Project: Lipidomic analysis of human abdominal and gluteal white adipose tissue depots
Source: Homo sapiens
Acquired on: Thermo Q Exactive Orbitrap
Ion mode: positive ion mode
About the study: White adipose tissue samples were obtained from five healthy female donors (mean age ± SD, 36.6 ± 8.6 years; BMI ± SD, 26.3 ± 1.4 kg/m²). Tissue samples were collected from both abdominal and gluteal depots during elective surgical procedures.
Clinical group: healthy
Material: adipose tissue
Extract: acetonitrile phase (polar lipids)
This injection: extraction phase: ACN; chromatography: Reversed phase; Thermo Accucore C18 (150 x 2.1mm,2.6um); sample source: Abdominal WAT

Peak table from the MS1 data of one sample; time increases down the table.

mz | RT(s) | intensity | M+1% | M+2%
974.8152 | 1204 | 5.0e4 | - | -
407.2837 | 1204 | 4.4e4 | - | -
688.5229 | 1206 | 6.0e4 | - | -
432.9193 | 1206 | 5.1e4 | - | -
834.7564 | 1209 | 4.3e5 | 61 | -
839.7124 | 1209 | 3.8e5 | 57 | -
886.7885 | 1209 | 1.3e5 | 68 | -
891.7432 | 1209 | 1.3e5 | - | -
427.2463 | 1209 | 5.2e4 | - | -
894.8122 | 1209 | 5.2e4 | - | -
330.2646 | 1212 | 6.0e4 | - | -
312.2536 | 1212 | 5.5e4 | - | -
406.9540 | 1212 | 5.0e4 | - | -
737.5563 | 1217 | 4.4e5 | 52 | -
860.7721 | 1217 | 3.5e5 | 61 | -
865.7273 | 1217 | 2.9e5 | 55 | -
732.6008 | 1217 | 2.2e5 | 48 | -
829.6698 | 1217 | 6.9e4 | - | -
289.1782 | 1217 | 4.8e4 | - | -
808.7405 | 1220 | 5.3e5 | 53 | -
813.6955 | 1220 | 4.7e5 | 50 | -
553.4610 | 1220 | 6.6e4 | - | -
601.4731 | 1220 | 5.2e4 | - | -
687.2031 | 1222 | 5.2e4 | - | -
402.8255 | 1222 | 5.0e4 | - | -
924.8036 | 1225 | 2.1e5 | 70 | -
929.7589 | 1225 | 2.0e5 | 62 | 31
255.1962 | 1225 | 4.7e4 | - | -
841.7194 | 1227 | 7.3e4 | - | -
337.2165 | 1227 | 4.6e4 | - | -
782.7246 | 1230 | 4.1e5 | 50 | -
898.7884 | 1230 | 3.2e5 | 51 | -
788.6829 | 1230 | 1.9e5 | - | -
411.1201 | 1230 | 8.1e4 | - | -
258.1367 | 1230 | 5.4e4 | - | -
261.0776 | 1230 | 5.4e4 | - | -
370.2960 | 1233 | 5.7e4 | - | -
833.2431 | 1235 | 5.5e4 | - | -
928.8339 | 1241 | 3.7e5 | 55 | -
432.9193 | 1241 | 5.4e4 | - | -
615.4574 | 1243 | 8.2e4 | - | -
659.5155 | 1243 | 5.6e4 | - | -
432.3331 | 1243 | 4.8e4 | - | -
493.1235 | 1246 | 1.2e5 | - | -
896.7985 | 1246 | 9.7e4 | - | -
270.2149 | 1246 | 6.8e4 | - | -
774.2754 | 1246 | 6.6e4 | - | -
261.0930 | 1246 | 6.6e4 | - | -
964.7857 | 1246 | 6.3e4 | - | -
333.3353 | 1246 | 5.1e4 | - | -
903.8182 | 1249 | 4.6e5 | 34 | -
926.8182 | 1249 | 1.8e5 | 59 | -
947.7305 | 1249 | 1.7e5 | - | -
931.7738 | 1249 | 1.2e5 | 81 | -
295.2126 | 1249 | 6.7e4 | - | -
601.5243 | 1249 | 6.7e4 | - | -
294.2412 | 1249 | 6.4e4 | - | -
532.4405 | 1249 | 5.4e4 | - | -
307.1905 | 1249 | 5.1e4 | - | -
528.9134 | 1249 | 4.6e4 | - | -
769.5281 | 1252 | 2.8e5 | 48 | -
866.7813 | 1252 | 1.8e5 | - | -
764.5735 | 1252 | 1.4e5 | - | -
894.8099 | 1252 | 6.3e4 | - | -
263.0822 | 1252 | 5.5e4 | - | -
311.1273 | 1252 | 4.6e4 | - | -
672.5272 | 1254 | 6.4e4 | - | -
626.5373 | 1254 | 5.7e4 | - | -
457.2760 | 1254 | 5.6e4 | - | -
670.5635 | 1254 | 5.6e4 | - | -
402.3587 | 1254 | 5.5e4 | - | -
267.1583 | 1254 | 5.3e4 | - | -
460.2937 | 1254 | 4.7e4 | - | -
730.5855 | 1257 | 5.2e5 | 45 | -
713.5583 | 1257 | 2.6e5 | - | -
751.5138 | 1257 | 1.1e5 | - | -
476.3314 | 1257 | 6.7e4 | - | -
306.2434 | 1257 | 5.8e4 | - | -
446.8891 | 1260 | 1.2e5 | - | -
255.9787 | 1260 | 5.6e4 | - | -
414.1842 | 1260 | 5.3e4 | - | -
761.2215 | 1260 | 4.7e4 | - | -
888.8037 | 1263 | 2.7e5 | 64 | -
461.3286 | 1263 | 6.1e4 | - | -
450.3588 | 1263 | 5.7e4 | - | -
893.7594 | 1265 | 2.3e5 | 53 | -
817.6709 | 1265 | 1.7e5 | 46 | -
255.1960 | 1265 | 5.2e4 | - | -
464.8957 | 1268 | 7.9e4 | - | -
593.4435 | 1268 | 5.8e4 | - | -
542.9293 | 1268 | 5.6e4 | - | -
532.8832 | 1268 | 5.0e4 | - | -
571.4298 | 1271 | 6.0e4 | - | -
298.2465 | 1271 | 5.5e4 | - | -
301.2938 | 1271 | 4.7e4 | - | -
604.7918 | 1271 | 4.2e4 | - | -
867.7441 | 1274 | 6.0e5 | 58 | 14
883.7171 | 1274 | 1.0e5 | - | -
536.8040 | 1274 | 5.7e4 | - | -
371.8856 | 1274 | 5.4e4 | - | -
479.1077 | 1279 | 5.3e4 | - | -
400.8287 | 1282 | 5.6e4 | - | -
335.2214 | 1282 | 5.6e4 | - | -
269.1753 | 1282 | 5.1e4 | - | -
836.7723 | 1284 | 5.8e5 | 61 | 15
841.7278 | 1284 | 4.9e5 | 55 | 16
570.4384 | 1284 | 6.2e4 | - | -
550.2193 | 1284 | 5.7e4 | - | -
615.5807 | 1284 | 4.2e4 | - | -
857.7027 | 1287 | 7.4e4 | - | -
575.1267 | 1290 | 5.2e4 | - | -
504.3215 | 1290 | 5.0e4 | - | -
432.3332 | 1292 | 6.0e4 | - | -
283.2269 | 1292 | 5.6e4 | - | -
341.2331 | 1292 | 5.2e4 | - | -
930.8501 | 1295 | 3.3e5 | 60 | 21
659.4843 | 1295 | 4.6e4 | - | -
815.7110 | 1297 | 3.7e5 | 50 | 19
928.8348 | 1297 | 2.5e5 | 62 | -
933.7903 | 1297 | 2.0e5 | 61 | -
291.1952 | 1297 | 5.5e4 | - | -
531.4096 | 1297 | 5.2e4 | - | -
289.1784 | 1297 | 4.7e4 | - | -
810.7559 | 1300 | 4.2e5 | 56 | 16
497.8325 | 1300 | 5.7e4 | - | -
974.8157 | 1300 | 5.2e4 | - | -
313.0979 | 1300 | 5.2e4 | - | -
654.5690 | 1303 | 6.4e4 | - | -
337.2167 | 1303 | 6.2e4 | - | -
263.0823 | 1303 | 5.5e4 | - | -
601.4727 | 1303 | 5.5e4 | - | -
758.5711 | 1303 | 4.8e4 | - | -
417.3021 | 1303 | 4.7e4 | - | -
949.7468 | 1305 | 2.3e5 | 59 | -
577.5206 | 1305 | 1.1e5 | - | -
439.3159 | 1305 | 1.0e5 | - | -
406.9540 | 1305 | 7.7e4 | - | -
457.2765 | 1305 | 5.5e4 | - | -
370.2958 | 1308 | 6.2e4 | - | -
846.4873 | 1308 | 5.4e4 | - | -
565.8202 | 1308 | 5.2e4 | - | -
461.3287 | 1311 | 6.2e4 | - | -
432.9196 | 1311 | 5.6e4 | - | -
363.1726 | 1311 | 4.8e4 | - | -
551.5047 | 1313 | 7.2e4 | - | -
556.9447 | 1313 | 4.8e4 | - | -
891.8226 | 1316 | 1.5e5 | - | -
629.5561 | 1316 | 6.4e4 | - | -
528.9136 | 1316 | 5.8e4 | - | -
341.2331 | 1316 | 5.8e4 | - | -
312.2537 | 1319 | 5.3e4 | - | -
415.1070 | 1319 | 5.1e4 | - | -
267.2326 | 1319 | 4.5e4 | - | -
585.4783 | 1321 | 4.7e4 | - | -
837.7376 | 1324 | 6.5e4 | - | -
864.8040 | 1327 | 2.1e5 | - | -
489.8774 | 1327 | 6.3e4 | - | -
575.1270 | 1327 | 5.4e4 | - | -
869.7593 | 1329 | 1.9e5 | - | -
409.3732 | 1329 | 5.2e4 | - | -
313.0981 | 1329 | 4.8e4 | - | -
391.3424 | 1329 | 4.7e4 | - | -
845.7018 | 1332 | 1.0e5 | - | -
774.2754 | 1332 | 6.4e4 | - | -
261.0931 | 1335 | 4.8e4 | - | -
325.2008 | 1335 | 4.5e4 | - | -
890.8199 | 1337 | 2.3e5 | - | -
895.7761 | 1337 | 2.1e5 | 44 | -
303.1589 | 1337 | 4.1e4 | - | -
816.5706 | 1340 | 5.1e4 | - | -
381.2262 | 1340 | 4.7e4 | - | -
413.2389 | 1340 | 4.2e4 | - | -
593.4436 | 1343 | 6.5e4 | - | -
290.8674 | 1343 | 4.5e4 | - | -
274.8821 | 1343 | 4.4e4 | - | -
838.7878 | 1345 | 1.8e5 | 50 | -
843.7434 | 1345 | 1.5e5 | 53 | -
566.5718 | 1345 | 7.4e4 | - | -
532.8833 | 1345 | 5.7e4 | - | -
436.8588 | 1345 | 5.6e4 | - | -
556.9449 | 1345 | 5.1e4 | - | -
870.7632 | 1348 | 1.4e5 | - | -
865.8067 | 1348 | 1.4e5 | - | -
810.7215 | 1348 | 5.1e4 | - | -
833.2441 | 1348 | 4.5e4 | - | -
930.8507 | 1351 | 2.3e5 | 56 | -
935.8070 | 1351 | 1.9e5 | 63 | -
396.9080 | 1351 | 5.7e4 | - | -
688.5228 | 1351 | 5.5e4 | - | -
565.8202 | 1351 | 4.7e4 | - | -
450.3596 | 1353 | 6.2e4 | - | -
453.1671 | 1353 | 5.0e4 | - | -
479.1078 | 1353 | 4.9e4 | - | -
813.6893 | 1353 | 4.9e4 | - | -
550.4182 | 1353 | 4.4e4 | - | -
426.2194 | 1356 | 5.8e4 | - | -
862.7524 | 1359 | 6.2e4 | - | -
852.7331 | 1359 | 6.1e4 | - | -
606.7889 | 1359 | 5.8e4 | - | -
675.4166 | 1359 | 5.2e4 | - | -
571.4300 | 1359 | 5.2e4 | - | -
537.1680 | 1359 | 4.9e4 | - | -
627.2377 | 1359 | 4.6e4 | - | -
481.2853 | 1361 | 4.8e4 | - | -
830.8093 | 1364 | 5.1e4 | - | -
263.1650 | 1367 | 4.8e4 | - | -
476.3314 | 1367 | 4.3e4 | - | -
925.7641 | 1369 | 3.1e5 | 52 | -
932.8622 | 1369 | 7.6e4 | - | -
913.7892 | 1369 | 6.0e4 | - | -
879.7481 | 1369 | 5.6e4 | - | -
615.4574 | 1372 | 5.5e4 | - | -
550.2196 | 1372 | 5.4e4 | - | -
454.8670 | 1372 | 4.5e4 | - | -
853.7305 | 1375 | 5.1e4 | - | -
329.3615 | 1375 | 5.0e4 | - | -
701.2563 | 1377 | 6.9e4 | - | -
267.2327 | 1377 | 4.5e4 | - | -
286.9079 | 1377 | 4.1e4 | - | -
899.7476 | 1380 | 1.8e5 | 73 | -
457.2759 | 1380 | 6.2e4 | - | -
837.7383 | 1380 | 5.7e4 | - | -
810.7537 | 1380 | 5.7e4 | - | -
601.4728 | 1380 | 5.1e4 | - | -
264.9291 | 1380 | 5.1e4 | - | -
325.2008 | 1380 | 4.3e4 | - | -
638.3105 | 1383 | 5.2e4 | - | -
319.2255 | 1386 | 5.7e4 | - | -
516.3916 | 1388 | 4.8e4 | - | -
460.2940 | 1388 | 4.4e4 | - | -
269.1755 | 1391 | 5.8e4 | - | -
417.3021 | 1391 | 5.2e4 | - | -
299.1478 | 1391 | 4.4e4 | - | -
898.7963 | 1394 | 5.4e4 | - | -
303.2902 | 1394 | 4.7e4 | - | -
852.8030 | 1396 | 3.0e5 | 65 | 22
857.7590 | 1396 | 2.5e5 | 55 | -
845.8017 | 1396 | 7.6e4 | - | -
891.7860 | 1396 | 6.1e4 | - | -
306.2434 | 1396 | 5.3e4 | - | -
585.4779 | 1396 | 4.9e4 | - | -
391.3422 | 1396 | 4.9e4 | - | -
531.4095 | 1396 | 4.9e4 | - | -
626.5376 | 1399 | 5.8e4 | - | -
923.8144 | 1399 | 5.4e4 | - | -
298.2464 | 1402 | 5.5e4 | - | -
352.1037 | 1402 | 5.1e4 | - | -
820.7803 | 1402 | 4.6e4 | - | -
481.2853 | 1404 | 6.3e4 | - | -
408.9193 | 1404 | 5.6e4 | - | -
879.7496 | 1404 | 4.9e4 | - | -
313.0979 | 1404 | 4.7e4 | - | -
255.9788 | 1404 | 4.2e4 | - | -
974.8154 | 1407 | 6.8e4 | - | -
672.5269 | 1407 | 4.9e4 | - | -
504.3217 | 1407 | 4.9e4 | - | -
500.9074 | 1407 | 4.2e4 | - | -
370.2959 | 1410 | 5.9e4 | - | -
679.3680 | 1410 | 5.4e4 | - | -
729.5215 | 1410 | 4.2e4 | - | -
575.1268 | 1412 | 5.4e4 | - | -
359.8598 | 1412 | 5.0e4 | - | -
627.2382 | 1415 | 4.8e4 | - | -
286.9080 | 1415 | 4.7e4 | - | -
409.2728 | 1415 | 4.0e4 | - | -
932.8665 | 1423 | 9.2e4 | - | -
937.8225 | 1423 | 7.5e4 | 72 | -
675.4165 | 1423 | 4.9e4 | - | -
465.3630 | 1423 | 4.5e4 | - | -
376.3070 | 1426 | 4.4e4 | - | -
427.2465 | 1428 | 6.7e4 | - | -
416.3550 | 1428 | 5.4e4 | - | -
891.7852 | 1428 | 4.8e4 | - | -
674.7761 | 1428 | 4.6e4 | - | -
613.5613 | 1428 | 4.1e4 | - | -
633.8079 | 1431 | 4.1e4 | - | -
475.4160 | 1431 | 4.0e4 | - | -
409.3732 | 1434 | 5.9e4 | - | -
726.6254 | 1434 | 5.4e4 | - | -
274.8820 | 1434 | 5.0e4 | - | -
625.8517 | 1434 | 4.4e4 | - | -
298.2465 | 1436 | 5.5e4 | - | -
369.4295 | 1436 | 4.9e4 | - | -
906.8541 | 1439 | 2.2e5 | 68 | -
911.8063 | 1439 | 2.1e5 | 51 | -
797.7438 | 1439 | 5.4e4 | - | -
329.3616 | 1439 | 4.8e4 | - | -
461.3286 | 1439 | 4.5e4 | - | -
852.7317 | 1444 | 5.6e4 | - | -
810.7197 | 1444 | 4.9e4 | - | -
300.2179 | 1444 | 4.2e4 | - | -
679.3683 | 1444 | 4.2e4 | - | -
269.1375 | 1444 | 4.0e4 | - | -
537.1680 | 1447 | 7.0e4 | - | -
532.8830 | 1447 | 4.9e4 | - | -
413.2389 | 1447 | 4.0e4 | - | -
307.1908 | 1450 | 4.9e4 | - | -
446.3489 | 1450 | 4.2e4 | - | -
359.2056 | 1450 | 4.1e4 | - | -
450.3590 | 1452 | 6.2e4 | - | -
820.7801 | 1452 | 5.5e4 | - | -
674.7760 | 1452 | 5.5e4 | - | -
402.3588 | 1452 | 4.8e4 | - | -
923.8167 | 1452 | 4.7e4 | - | -
303.2902 | 1452 | 4.2e4 | - | -
372.1368 | 1455 | 6.8e4 | - | -
408.9189 | 1455 | 5.8e4 | - | -
409.2728 | 1455 | 4.7e4 | - | -
837.7376 | 1455 | 4.5e4 | - | -
880.8331 | 1457 | 1.0e5 | - | -
453.1671 | 1457 | 5.1e4 | - | -
585.4782 | 1457 | 5.1e4 | - | -
460.2940 | 1457 | 4.9e4 | - | -
315.1792 | 1457 | 4.6e4 | - | -
633.8083 | 1457 | 4.3e4 | - | -
703.8689 | 1460 | 5.6e4 | - | -
336.2389 | 1460 | 5.0e4 | - | -
396.9079 | 1460 | 4.0e4 | - | -
436.8594 | 1463 | 6.1e4 | - | -
879.7474 | 1463 | 4.3e4 | - | -
461.3285 | 1466 | 5.3e4 | - | -
476.3315 | 1466 | 5.1e4 | - | -
833.2435 | 1466 | 5.0e4 | - | -
613.1848 | 1466 | 4.6e4 | - | -
478.9285 | 1466 | 4.2e4 | - | -
803.5452 | 1468 | 5.1e4 | - | -
457.2758 | 1468 | 4.8e4 | - | -
465.3628 | 1468 | 4.5e4 | - | -
306.2434 | 1471 | 6.5e4 | - | -
288.9561 | 1471 | 5.2e4 | - | -
450.8970 | 1471 | 5.1e4 | - | -
760.5853 | 1471 | 4.9e4 | - | -
746.5648 | 1471 | 4.5e4 | - | -
304.2493 | 1471 | 3.9e4 | - | -
281.2120 | 1474 | 4.5e4 | - | -
432.9196 | 1476 | 6.6e4 | - | -
311.1274 | 1476 | 5.8e4 | - | -
830.8090 | 1476 | 5.6e4 | - | -
261.1493 | 1476 | 5.4e4 | - | -
347.3163 | 1476 | 4.7e4 | - | -
352.9848 | 1482 | 5.5e4 | - | -
325.2007 | 1482 | 5.0e4 | - | -
415.1069 | 1482 | 4.9e4 | - | -
502.4111 | 1482 | 4.6e4 | - | -
341.2688 | 1482 | 4.5e4 | - | -
810.7532 | 1482 | 4.1e4 | - | -
372.1367 | 1484 | 3.9e4 | - | -
582.8633 | 1487 | 5.1e4 | - | -
518.3704 | 1487 | 4.5e4 | - | -
329.1601 | 1487 | 4.2e4 | - | -
476.9060 | 1487 | 4.0e4 | - | -
537.1680 | 1492 | 5.2e4 | - | -
601.5249 | 1492 | 4.9e4 | - | -
516.3917 | 1492 | 4.9e4 | - | -
635.8812 | 1495 | 7.2e4 | - | -
627.2379 | 1495 | 5.3e4 | - | -
271.1161 | 1495 | 4.8e4 | - | -
288.9561 | 1495 | 4.8e4 | - | -
298.2464 | 1495 | 4.6e4 | - | -
326.3426 | 1495 | 4.4e4 | - | -
305.1731 | 1495 | 4.2e4 | - | -
906.8278 | 1498 | 9.2e4 | - | -
255.1962 | 1498 | 5.6e4 | - | -
457.2762 | 1498 | 5.4e4 | - | -
894.8114 | 1498 | 5.2e4 | - | -
369.4296 | 1500 | 5.2e4 | - | -
703.8683 | 1500 | 5.1e4 | - | -
906.7764 | 1500 | 5.0e4 | - | -
810.7197 | 1500 | 4.6e4 | - | -
711.8237 | 1500 | 4.4e4 | - | -
679.3683 | 1503 | 5.1e4 | - | -
370.2958 | 1503 | 5.1e4 | - | -
303.2902 | 1503 | 5.0e4 | - | -
699.5978 | 1503 | 4.8e4 | - | -
888.7674 | 1506 | 5.5e4 | - | -
418.3497 | 1506 | 5.2e4 | - | -
532.8831 | 1506 | 5.1e4 | - | -
357.2046 | 1506 | 5.0e4 | - | -
312.2535 | 1506 | 4.8e4 | - | -
838.8401 | 1508 | 1.7e5 | - | -
964.7864 | 1508 | 7.5e4 | - | -
879.7483 | 1508 | 5.3e4 | - | -
518.4334 | 1508 | 4.3e4 | - | -
896.7985 | 1511 | 9.7e4 | - | -
585.4782 | 1511 | 5.7e4 | - | -
385.2110 | 1511 | 5.3e4 | - | -
396.9079 | 1511 | 5.3e4 | - | -
797.7440 | 1511 | 5.2e4 | - | -
908.7922 | 1511 | 4.6e4 | - | -
550.4184 | 1511 | 4.2e4 | - | -
714.4714 | 1519 | 6.8e4 | - | -
837.7377 | 1519 | 5.9e4 | - | -
267.2325 | 1519 | 4.7e4 | - | -
548.3478 | 1521 | 4.4e4 | - | -
264.9291 | 1524 | 5.1e4 | - | -
479.1076 | 1524 | 4.2e4 | - | -
460.2940 | 1527 | 4.6e4 | - | -
770.8530 | 1529 | 2.7e5 | - | -
476.3310 | 1532 | 5.0e4 | - | -
879.8219 | 1535 | 5.0e4 | - | -
